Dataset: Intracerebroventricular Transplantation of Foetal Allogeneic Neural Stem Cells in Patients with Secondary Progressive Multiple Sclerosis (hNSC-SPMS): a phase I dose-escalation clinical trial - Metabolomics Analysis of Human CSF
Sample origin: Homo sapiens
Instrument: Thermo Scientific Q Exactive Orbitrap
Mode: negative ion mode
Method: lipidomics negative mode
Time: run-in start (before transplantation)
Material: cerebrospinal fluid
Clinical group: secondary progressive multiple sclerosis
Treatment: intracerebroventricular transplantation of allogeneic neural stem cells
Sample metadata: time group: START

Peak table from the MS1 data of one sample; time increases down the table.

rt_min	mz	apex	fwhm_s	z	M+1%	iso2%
0.85	213.0779	8.0e3	12	-	-	-
0.85	255.1251	7.5e3	11	-	-	-
0.85	187.1082	9.6e3	16	-	-	-
0.85	199.0979	8.7e3	17	-	-	-
0.85	595.1010	8.4e3	4	-	-	-
0.85	210.1326	7.6e3	8	-	-	-
0.85	239.8713	6.6e3	4	-	-	-
0.86	221.0929	9.7e3	7	-	-	-
0.86	211.1337	8.8e3	4	-	-	-
0.86	244.1554	8.1e3	7	-	-	-
0.86	183.1384	7.7e3	3	-	-	-
0.86	290.1625	7.1e3	5	-	-	-
0.87	277.1310	8.5e3	5	-	-	-
0.87	377.9857	7.7e3	2	-	-	-
0.88	204.9035	2.5e4	42	-	-	-
0.88	168.0019	8.6e3	8	-	-	-
0.88	297.1823	7.5e3	5	-	-	-
0.89	177.0771	3.8e4	31	-	-	-
0.89	277.1561	8.7e3	13	-	-	-
0.89	223.1280	7.7e3	5	-	-	-
0.89	212.1403	1.4e4	34	-	-	-
0.90	252.1719	9.3e3	2	-	-	-
0.90	251.1152	9.1e3	9	-	-	-
0.90	194.0817	8.6e3	7	-	-	-
0.90	299.1515	8.2e3	4	-	-	-
0.91	229.1191	9.5e3	19	-	-	-
0.91	202.1443	8.9e3	3	-	-	-
0.91	242.8729	8.3e3	4	-	-	-
0.91	175.1333	8.0e3	13	-	-	-
0.93	466.1118	7.6e3	4	-	-	-
0.93	225.1355	7.1e3	9	-	-	-
0.93	255.1966	1.8e4	39	-	-	-
0.93	238.8701	1.2e4	25	-	-	-
0.94	226.1085	8.7e3	11	-	-	-
0.94	163.0505	8.1e3	4	-	-	-
0.94	237.9928	7.5e3	9	-	-	-
0.95	224.1288	1.6e4	39	-	-	-
0.95	203.9043	1.0e4	21	-	-	-
0.95	304.1671	9.3e3	18	-	-	-
0.95	237.1438	8.8e3	13	-	-	-
0.95	217.0981	1.1e4	12	-	-	-
0.95	293.1763	9.5e3	6	-	-	-
0.95	272.1513	9.1e3	11	-	-	-
0.95	222.0883	8.3e3	11	-	-	-
0.95	204.1236	8.2e3	2	-	-	-
0.95	746.1374	7.8e3	4	-	-	-
0.95	255.1251	7.2e3	4	-	-	-
0.95	399.9801	6.6e3	4	-	-	-
0.96	276.1468	8.2e3	4	-	-	-
0.97	234.8720	1.2e4	20	-	-	-
0.97	191.0191	8.1e3	8	-	-	-
0.97	221.0929	1.0e4	11	-	-	-
0.97	175.1333	8.8e3	2	-	-	-
0.97	198.0772	8.7e3	11	-	-	-
0.97	360.0172	8.6e3	7	-	-	-
0.97	226.0287	8.1e3	5	-	-	-
0.98	153.1024	9.4e4	46	-	-	-
0.98	163.0868	8.7e4	68	-	-	-
0.98	140.0707	7.4e4	45	-	-	-
0.98	151.0867	5.7e4	55	-	-	-
0.98	158.0715	1.4e4	40	-	-	-
0.98	134.0713	1.2e4	38	-	-	-
0.98	172.0873	9.6e3	18	-	-	-
0.98	308.1984	9.4e3	9	-	-	-
0.98	231.1431	9.0e3	4	-	-	-
0.98	223.1280	9.0e3	7	-	-	-
0.98	288.1468	8.8e3	6	-	-	-
0.98	333.1934	8.7e3	5	-	-	-
0.98	149.0598	8.6e3	5	-	-	-
0.98	145.0972	8.2e3	3	-	-	-
0.98	183.0668	7.0e3	4	-	-	-
0.99	246.1357	8.4e3	3	-	-	-
0.99	242.1510	7.8e3	2	-	-	-
1.00	223.1336	1.1e4	7	-	-	-
1.00	183.1021	8.9e3	5	-	-	-
1.00	148.0870	8.1e3	5	-	-	-
1.00	209.1041	8.0e3	6	-	-	-
1.00	164.0901	9.0e3	22	-	-	-
1.00	218.1044	8.5e3	4	-	-	-
1.00	297.1823	7.7e3	6	-	-	-
1.00	189.0068	7.5e3	3	-	-	-
1.01	255.0548	1.5e4	7	-	-	-
1.01	281.1874	1.0e4	20	-	-	-
1.02	376.9877	1.1e4	9	-	-	-
1.02	187.1082	1.0e4	8	-	-	-
1.02	244.9976	9.9e3	4	-	-	-
1.02	195.1385	9.3e3	5	-	-	-
1.02	188.0924	7.8e3	10	-	-	-
1.03	399.0403	1.2e4	4	-	-	-
1.03	244.1093	1.0e4	15	-	-	-
1.03	201.1241	9.1e3	7	-	-	-
1.03	400.9990	8.3e3	3	-	-	-
1.03	237.8711	1.3e4	26	-	-	-
1.03	320.0338	1.1e4	4	-	-	-
1.03	196.1168	7.3e3	4	-	-	-
1.04	240.8707	1.7e4	26	-	-	-
1.04	257.2396	9.2e3	7	-	-	-
1.04	182.1010	9.1e3	6	-	-	-
1.06	159.9383	7.1e3	4	-	-	-
1.06	175.1332	6.9e3	3	-	-	-
1.06	275.1145	3.2e4	33	-	-	-
1.06	226.1445	1.8e4	40	-	-	-
1.06	313.1775	8.8e3	8	-	-	-
1.06	145.0972	6.9e3	3	-	-	-
1.07	146.9650	4.1e4	20	-	-	-
1.07	173.1176	8.9e3	9	-	-	-
1.08	157.0973	4.6e4	44	-	-	-
1.08	219.0071	1.3e4	34	-	-	-
1.08	189.0066	8.0e3	3	-	-	-
1.08	235.9785	2.0e4	34	-	-	-
1.08	169.0862	1.1e4	14	-	-	-
1.08	204.1235	1.0e4	6	-	-	-
1.08	194.1294	9.8e3	14	-	-	-
1.08	253.1198	9.5e3	13	-	-	-
1.08	308.1983	9.5e3	3	-	-	-
1.08	151.0696	8.5e3	3	-	-	-
1.08	199.0978	8.0e3	4	-	-	-
1.09	169.0974	6.3e4	46	-	-	-
1.09	194.9052	2.9e4	48	-	-	-
1.09	227.1399	2.4e4	59	-	-	-
1.09	251.1514	1.9e4	40	-	-	-
1.09	228.2049	1.8e4	38	-	-	-
1.09	144.1020	1.6e4	11	-	-	-
1.09	305.0315	1.3e4	2	-	-	-
1.09	270.2158	1.2e4	26	-	-	-
1.09	265.1310	1.1e4	4	-	-	-
1.09	165.0772	1.1e4	9	-	-	-
1.09	284.1701	1.1e4	9	-	-	-
1.09	320.1981	1.0e4	3	-	-	-
1.10	183.1132	1.0e5	68	-	-	-
1.10	209.1290	7.5e4	97	-	-	-
1.10	344.0388	2.4e4	10	-	-	-
1.10	257.1509	2.1e4	40	-	-	-
1.10	138.0743	1.4e4	39	-	-	-
1.10	126.9037	1.4e4	5	-	-	-
1.10	133.0760	1.1e4	23	-	-	-
1.10	129.0545	9.4e3	17	-	-	-
1.10	143.0452	9.0e4	40	-	-	-
1.10	223.1219	6.5e4	3	-	-	-
1.10	322.0511	4.4e4	5	-	-	-
1.10	173.0712	2.9e4	48	-	-	-
1.10	264.9519	2.0e4	6	-	-	-
1.10	199.1084	2.0e4	47	-	-	-
1.10	306.1822	1.8e4	2	-	-	-
1.10	595.1211	1.8e4	7	-	-	-
1.10	184.1084	1.8e4	44	-	-	-
1.10	375.0248	1.7e4	11	-	-	-
1.11	238.6722	1.1e5	4	-	-	-
1.11	261.0418	6.6e4	7	-	-	-
1.11	223.6766	6.0e4	2	-	-	-
1.11	224.6709	3.8e4	3	-	-	-
1.11	284.1620	3.2e4	84	-	-	-
1.11	202.9029	2.2e4	54	-	-	-
1.11	299.0811	2.2e4	14	-	-	-
1.11	142.0863	1.7e4	42	-	-	-
1.11	136.0393	1.4e4	5	-	-	-
1.12	238.6778	7.6e4	3	-	-	-
1.12	167.0816	6.5e4	3	-	-	-
1.12	146.9648	5.2e4	3	-	-	-
1.12	242.0383	5.2e4	3	-	-	-
1.12	130.0399	4.6e4	45	-	-	-
1.12	171.1131	3.7e4	51	-	-	-
1.12	204.0260	3.5e4	50	-	-	-
1.12	159.0140	3.4e4	52	-	-	-
1.12	138.0550	3.3e4	45	-	-	-
1.12	345.0345	3.0e4	10	-	-	-
1.12	166.9928	2.3e4	62	-	-	-
1.12	187.0871	2.3e4	43	-	-	-
1.12	403.0534	2.2e4	3	-	-	-
1.12	159.0554	2.1e4	6	-	-	-
1.12	169.0610	2.0e4	51	-	-	-
1.12	238.9571	2.0e4	7	-	-	-
1.12	140.0819	1.8e4	52	-	-	-
1.12	134.0349	1.7e4	42	-	-	-
1.12	241.1193	1.5e4	44	-	-	-
1.12	182.1008	1.3e4	7	-	-	-
1.12	355.0006	1.3e4	5	-	-	-
1.12	189.9788	1.3e4	16	-	-	-
1.12	142.0400	1.0e4	37	-	-	-
1.13	321.0624	8.8e4	4	1	17	-
1.13	222.9353	6.1e4	5	-	-	-
1.13	286.1665	3.0e4	25	-	-	-
1.13	249.1240	1.9e4	7	-	-	-
1.13	335.9753	1.8e4	9	-	-	-
1.13	271.1663	1.5e4	25	-	-	-
1.13	173.0924	1.2e4	45	-	-	-
1.13	149.0709	8.0e4	3	1	10	-
1.13	225.3772	4.7e4	4	-	-	-
1.13	143.0703	2.7e4	59	-	-	-
1.13	153.0911	9.6e3	4	-	-	-
1.14	202.0288	7.3e4	3	-	-	-
1.14	183.0768	2.6e4	43	-	-	-
1.14	251.1401	2.2e4	18	-	-	-
1.15	236.1042	2.2e4	55	-	-	-
1.15	305.0231	2.0e4	6	-	-	-
1.15	201.9038	1.7e4	48	-	-	-
1.15	173.1176	1.1e4	12	-	-	-
1.15	202.9870	4.6e4	84	-	-	-
1.15	223.6811	4.2e4	5	-	-	-
1.15	374.9920	1.3e4	4	-	-	-
1.15	126.9999	8.4e3	2	-	-	-
1.16	284.0307	1.9e4	12	-	-	-
1.16	297.2439	1.9e4	52	-	-	-
1.16	225.7571	1.4e4	5	-	-	-
1.17	143.0452	7.6e4	13	-	-	-
1.17	156.0657	1.9e4	58	-	-	-
1.17	154.0500	1.7e4	58	-	-	-
1.17	201.1031	1.6e4	8	-	-	-
1.17	267.1356	1.6e4	34	-	-	-
1.17	218.0938	1.4e4	12	-	-	-
1.17	219.0075	2.8e4	10	-	-	-
1.17	196.0973	2.5e4	21	-	-	-
1.17	198.1242	2.1e4	33	-	-	-
1.17	156.1020	1.9e4	13	-	-	-
1.17	212.0747	1.8e4	3	-	-	-
1.17	238.1199	1.8e4	12	-	-	-
1.17	243.1355	1.8e4	7	-	-	-
1.17	499.0903	1.7e4	9	-	-	-
1.17	255.0545	1.6e4	3	-	-	-
1.17	206.9058	1.3e4	4	-	-	-
1.17	165.0853	1.3e4	6	-	-	-
1.17	400.9450	1.3e4	4	-	-	-
1.18	150.0662	9.6e4	4	1	14	-
1.18	157.1224	7.5e4	19	-	-	-
1.18	174.9917	3.8e4	80	-	-	-
1.18	241.1559	2.9e4	61	-	-	-
1.18	171.0768	1.9e4	46	-	-	-
1.18	141.0523	1.5e4	5	-	-	-
1.18	146.0812	1.3e4	8	-	-	-
1.18	191.1009	1.3e4	6	-	-	-
1.18	313.1777	1.2e4	4	-	-	-
1.18	164.0900	1.2e4	6	-	-	-
1.18	197.1539	1.1e4	6	-	-	-
1.18	194.9815	1.0e4	9	-	-	-
1.19	308.1982	1.4e4	6	-	-	-
1.19	240.8703	1.4e4	9	-	-	-
1.19	212.1404	1.3e4	8	-	-	-
1.19	276.1359	1.3e4	4	-	-	-
1.19	230.1039	1.1e4	4	-	-	-
1.19	130.0861	9.8e3	14	-	-	-
1.19	153.1023	8.2e4	8	-	-	-
1.19	149.0710	7.9e4	7	-	-	-
1.19	207.1134	5.9e4	117	-	-	-
1.19	157.0972	4.6e4	11	-	-	-
1.19	301.0057	3.0e4	8	-	-	-
1.19	204.0777	1.5e4	4	-	-	-
1.19	131.0352	1.5e4	7	-	-	-
1.19	237.1364	1.5e4	9	-	-	-
1.19	222.3182	1.4e4	5	-	-	-
1.19	320.1977	1.3e4	4	-	-	-
1.19	294.1458	1.2e4	3	-	-	-
1.19	258.1244	1.2e4	3	-	-	-
1.19	292.1669	1.1e4	2	-	-	-
1.19	137.0345	1.1e4	7	-	-	-
1.20	148.0758	4.3e4	53	-	-	-
1.20	127.0500	1.9e4	10	-	-	-
1.20	273.1361	1.7e4	9	-	-	-
1.20	226.1198	1.6e4	8	-	-	-
1.20	238.8920	1.5e4	6	-	-	-
1.20	240.4474	1.3e4	3	-	-	-
1.20	215.1403	1.3e4	2	-	-	-
1.20	271.9411	1.2e4	6	-	-	-
1.20	170.0716	9.9e3	10	-	-	-
1.21	174.0012	1.6e4	57	-	-	-
1.21	191.1281	1.5e4	10	-	-	-
1.21	305.0313	1.2e4	3	-	-	-
1.21	301.1672	1.7e4	13	-	-	-
1.21	200.1283	1.7e4	18	-	-	-
1.21	400.9985	1.3e4	4	-	-	-
1.21	240.1355	1.2e4	5	-	-	-
1.21	187.0976	9.7e3	5	-	-	-
1.22	253.1556	2.1e4	62	-	-	-
1.22	264.1717	1.9e4	14	-	-	-
1.22	144.0656	1.9e4	60	-	-	-
1.22	184.0096	1.7e4	51	-	-	-
1.22	310.1776	1.2e4	5	-	-	-
1.22	188.0923	1.2e4	2	-	-	-
1.22	595.1009	1.1e4	2	-	-	-
1.22	384.9500	1.1e4	3	-	-	-
1.22	158.9381	3.4e4	95	-	-	-
1.22	171.0192	1.4e4	47	-	-	-
1.22	237.0436	1.2e4	2	-	-	-
1.22	200.7264	1.1e4	3	-	-	-
1.23	146.9649	6.3e4	10	-	-	-
1.23	241.1196	1.6e4	6	-	-	-
1.23	306.1822	1.5e4	5	-	-	-
1.23	282.1466	1.2e4	4	-	-	-
1.23	393.9627	1.1e4	6	-	-	-
1.23	158.0352	9.6e3	3	-	-	-
1.25	381.0095	1.3e4	6	-	-	-
1.25	298.1769	9.4e3	2	-	-	-
1.25	201.1244	8.8e3	3	-	-	-
1.25	158.9745	8.5e4	17	-	-	-
1.25	183.1021	9.9e3	4	-	-	-
1.26	203.0290	5.7e4	68	-	-	-
1.27	259.1200	1.4e4	8	-	-	-
1.27	214.1890	1.1e4	6	-	-	-
1.27	257.1401	9.1e3	3	-	-	-
1.27	448.1375	1.1e4	3	-	-	-
1.27	184.1168	1.0e4	6	-	-	-
1.28	140.0706	7.9e4	12	-	-	-
1.28	247.1199	1.8e4	11	-	-	-
1.28	138.0742	1.2e4	9	-	-	-
1.28	316.9792	1.1e4	4	-	-	-
1.29	223.6771	3.7e4	6	-	-	-
1.29	287.1519	1.7e4	13	-	-	-
1.29	294.1826	1.5e4	10	-	-	-
1.29	283.0491	1.4e4	5	-	-	-
1.29	301.1442	1.3e4	7	-	-	-
1.29	244.1555	1.3e4	7	-	-	-
1.29	173.0818	9.5e3	6	-	-	-
1.29	169.0860	1.2e4	5	-	-	-
1.29	182.1009	1.1e4	6	-	-	-
1.30	235.9784	3.3e4	13	-	-	-
1.30	214.0979	1.8e4	12	-	-	-
1.30	305.0314	1.6e4	4	-	-	-
1.30	268.1666	1.6e4	8	-	-	-
1.30	179.0703	7.7e3	6	-	-	-
1.31	239.4446	1.0e5	5	-	-	-
1.31	225.3771	3.7e4	3	-	-	-
1.31	206.1292	2.3e4	14	-	-	-
1.31	189.1026	2.1e4	61	-	-	-
1.31	269.0135	1.5e4	6	-	-	-
1.31	167.1179	1.4e4	8	-	-	-
1.31	142.0499	1.4e4	47	-	-	-
1.31	201.3223	1.3e4	3	-	-	-
1.31	188.0095	1.2e4	7	-	-	-
1.31	141.0739	8.5e3	9	-	-	-
1.31	155.0704	8.4e3	4	-	-	-
1.31	168.0658	2.0e4	60	-	-	-
1.31	242.2210	1.7e4	13	-	-	-
1.31	317.9768	1.6e4	13	-	-	-
1.31	288.1818	1.3e4	5	-	-	-
1.31	185.0822	1.1e4	5	-	-	-
1.31	315.1920	9.0e3	8	-	-	-
1.32	167.0817	6.7e4	66	-	-	-
1.32	255.1719	2.1e4	5	-	-	-
1.32	279.1719	2.1e4	23	-	-	-
1.32	322.1775	2.1e4	3	-	-	-
1.32	403.0532	1.8e4	7	-	-	-
1.32	176.9801	1.2e4	4	-	-	-
1.32	146.0812	1.1e4	2	-	-	-
1.32	298.1767	1.1e4	3	-	-	-
1.33	137.0709	1.1e5	5	-	-	-
1.33	150.0663	9.9e4	7	-	-	-
1.33	197.1291	4.6e4	99	-	-	-
1.33	211.1333	1.7e4	18	-	-	-
1.33	168.0768	1.7e4	14	-	-	-
1.33	149.0598	1.5e4	7	-	-	-
1.33	462.1386	1.5e4	5	-	-	-
1.33	200.1732	1.5e4	16	-	-	-
1.33	183.1021	1.4e4	2	-	-	-
1.33	361.0124	1.2e4	8	-	-	-
1.33	140.0706	8.8e4	3	-	-	-
1.33	149.0709	8.8e4	6	-	-	-
1.33	186.1129	2.8e4	59	-	-	-
1.33	224.3760	2.7e4	4	-	-	-
1.33	225.1603	2.0e4	60	-	-	-
1.33	192.1020	1.7e4	7	-	-	-
1.33	160.0971	1.6e4	8	-	-	-
1.33	158.0351	1.1e4	6	-	-	-
1.34	236.9919	8.8e4	86	-	-	-
1.34	228.1237	2.7e4	11	-	-	-
1.34	175.1334	1.8e4	4	-	-	-
1.34	285.0268	1.5e4	9	-	-	-
1.34	218.0941	1.4e4	3	-	-	-
1.34	166.0613	1.1e4	6	-	-	-
1.34	175.0615	1.1e4	8	-	-	-
1.35	164.0820	8.2e4	12	-	-	-
1.35	151.0866	6.3e4	48	-	-	-
1.35	146.9649	5.6e4	2	-	-	-
1.35	447.1344	5.2e4	6	-	-	-
1.35	497.1677	2.9e4	9	-	-	-
1.35	238.9900	2.0e4	14	-	-	-
1.35	185.0925	1.9e4	61	-	-	-
1.35	273.1362	1.8e4	4	-	-	-
1.35	156.0558	1.8e4	5	-	-	-
1.35	327.1930	1.7e4	10	-	-	-
1.35	242.1396	1.7e4	13	-	-	-
1.35	178.0868	1.5e4	10	-	-	-
1.35	176.9594	1.4e4	10	-	-	-
1.35	130.0861	1.4e4	4	-	-	-
1.35	173.0923	1.3e4	3	-	-	-
1.35	128.0340	1.0e4	9	-	-	-
1.35	128.0705	9.2e3	6	-	-	-
1.35	248.0794	5.1e4	17	-	-	-
1.35	148.0757	4.8e4	6	-	-	-
1.35	281.1512	2.0e4	6	-	-	-
1.35	219.0076	1.9e4	7	-	-	-
1.35	168.0848	8.5e3	6	-	-	-
1.36	153.1023	8.6e4	13	-	-	-
1.36	228.2050	2.7e4	19	-	-	-
1.36	223.1327	2.6e4	7	-	-	-
1.36	283.0493	1.7e4	6	-	-	-
1.36	138.0662	1.5e4	10	-	-	-
1.36	202.0289	7.4e4	16	-	-	-
1.36	317.9770	1.7e4	4	-	-	-
1.36	508.1207	1.4e4	5	-	-	-
1.36	466.1116	1.4e4	9	-	-	-
1.36	447.0825	1.4e4	14	-	-	-
